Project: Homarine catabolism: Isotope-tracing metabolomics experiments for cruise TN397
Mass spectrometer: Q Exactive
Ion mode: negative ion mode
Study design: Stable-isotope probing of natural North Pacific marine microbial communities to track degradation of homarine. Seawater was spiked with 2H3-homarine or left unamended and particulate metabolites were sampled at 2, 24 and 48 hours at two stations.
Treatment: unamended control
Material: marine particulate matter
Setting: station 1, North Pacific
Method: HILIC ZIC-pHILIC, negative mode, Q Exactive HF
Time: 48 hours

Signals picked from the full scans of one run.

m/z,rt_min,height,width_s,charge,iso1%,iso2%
61.005,11.98,7.4e4,8,-,-,-
186.025,12.00,1.4e5,18,-,-,-
78.966,12.00,5.7e4,40,-,-,-
96.019,12.00,3.8e4,7,-,-,-
61.037,12.03,7.1e4,13,-,-,-
196.062,12.03,5.0e4,12,-,-,-
317.055,12.06,2.9e5,14,-,-,-
171.138,12.06,4.5e4,29,-,-,-
115.006,12.06,4.3e4,17,-,-,-
228.070,12.08,3.9e4,7,-,-,-
148.062,12.11,4.6e4,19,-,-,-
342.112,12.12,8.9e4,9,-,-,-
132.019,12.12,5.1e4,15,-,-,-
377.086,12.14,1.1e5,12,-,-,-
68.024,12.14,4.8e4,10,-,-,-
99.969,12.14,4.2e4,5,-,-,-
96.019,12.14,4.1e4,9,-,-,-
157.011,12.15,5.8e4,22,-,-,-
363.079,12.17,4.6e4,8,-,-,-
96.959,12.18,1.6e5,17,-,-,-
379.083,12.18,5.8e4,12,-,-,-
94.956,12.18,4.6e4,26,-,-,-
61.027,12.20,9.7e4,47,-,-,-
63.999,12.20,8.6e4,133,-,-,-
310.902,12.20,4.8e4,6,-,-,-
66.008,12.22,4.3e5,7,-,-,-
176.057,12.22,5.5e4,15,-,-,-
126.030,12.22,5.0e4,12,-,-,-
117.020,12.22,4.9e4,6,-,-,-
113.023,12.22,4.8e4,18,-,-,-
150.937,12.22,4.1e4,12,-,-,-
122.035,12.23,3.3e5,17,-,-,-
107.037,12.23,6.3e4,18,-,-,-
204.089,12.23,5.3e4,9,-,-,-
93.045,12.23,4.4e4,13,-,-,-
196.062,12.23,4.1e4,6,-,-,-
76.987,12.25,2.7e5,7,-,-,-
135.970,12.25,5.2e4,69,-,-,-
115.014,12.25,4.9e4,33,-,-,-
167.057,12.25,4.4e4,8,-,-,-
61.017,12.26,3.5e5,11,-,-,-
133.051,12.26,3.4e5,53,-,-,-
91.039,12.26,6.2e4,34,-,-,-
212.937,12.26,4.5e4,38,-,-,-
116.034,12.26,4.4e4,33,-,-,-
115.029,12.26,4.2e4,6,-,-,-
61.002,12.28,2.1e5,6,-,-,-
137.046,12.31,5.8e4,40,-,-,-
61.004,12.32,8.1e4,17,-,-,-
93.000,12.34,4.8e4,7,-,-,-
100.984,12.35,1.3e5,208,-,-,-
88.039,12.37,1.2e5,14,-,-,-
214.080,12.40,7.7e4,22,-,-,-
61.017,12.42,4.2e5,6,-,-,-
429.125,12.42,1.9e5,11,-,-,-
61.043,12.42,5.6e4,6,-,-,-
99.008,12.42,4.3e4,12,-,-,-
210.059,12.43,9.1e4,20,-,-,-
155.946,12.45,4.2e4,9,-,-,-
171.138,12.46,4.8e4,12,-,-,-
122.035,12.48,4.2e5,7,-,-,-
96.056,12.48,1.8e5,54,-,-,-
204.088,12.48,6.9e4,16,-,-,-
96.019,12.48,6.2e4,9,-,-,-
211.073,12.48,4.7e4,11,-,-,-
169.051,12.48,4.5e4,15,-,-,-
237.089,12.48,3.8e4,8,-,-,-
157.123,12.49,1.4e5,152,-,-,-
76.987,12.51,3.3e5,4,-,-,-
148.062,12.51,7.1e4,6,-,-,-
167.057,12.51,5.3e4,10,-,-,-
113.023,12.52,4.2e4,7,-,-,-
61.998,12.54,1.2e5,152,-,-,-
165.019,12.55,1.6e5,15,-,-,-
61.004,12.55,9.4e4,10,-,-,-
80.024,12.55,6.8e4,6,-,-,-
112.014,12.55,6.3e4,60,-,-,-
132.019,12.55,6.2e4,17,-,-,-
68.024,12.55,4.5e4,20,-,-,-
158.016,12.55,4.3e4,6,-,-,-
228.070,12.55,4.2e4,10,-,-,-
84.044,12.57,4.1e4,8,-,-,-
61.005,12.59,8.2e4,18,-,-,-
215.009,12.59,4.6e4,19,-,-,-
93.000,12.59,4.1e4,8,-,-,-
61.001,12.62,3.5e5,6,-,-,-
143.070,12.62,3.9e4,6,-,-,-
150.937,12.63,3.8e4,18,-,-,-
213.074,12.65,9.6e4,8,-,-,-
214.078,12.66,4.0e4,7,-,-,-
235.953,12.68,4.6e4,6,-,-,-
115.005,12.69,5.0e4,14,-,-,-
180.957,12.69,4.4e4,23,-,-,-
144.975,12.71,4.1e4,12,-,-,-
180.077,12.71,3.9e4,9,-,-,-
61.017,12.76,4.5e5,5,-,-,-
147.029,12.76,4.0e5,21,-,-,-
99.008,12.76,6.2e4,12,-,-,-
211.912,12.76,4.9e4,9,-,-,-
226.897,12.76,4.8e4,21,-,-,-
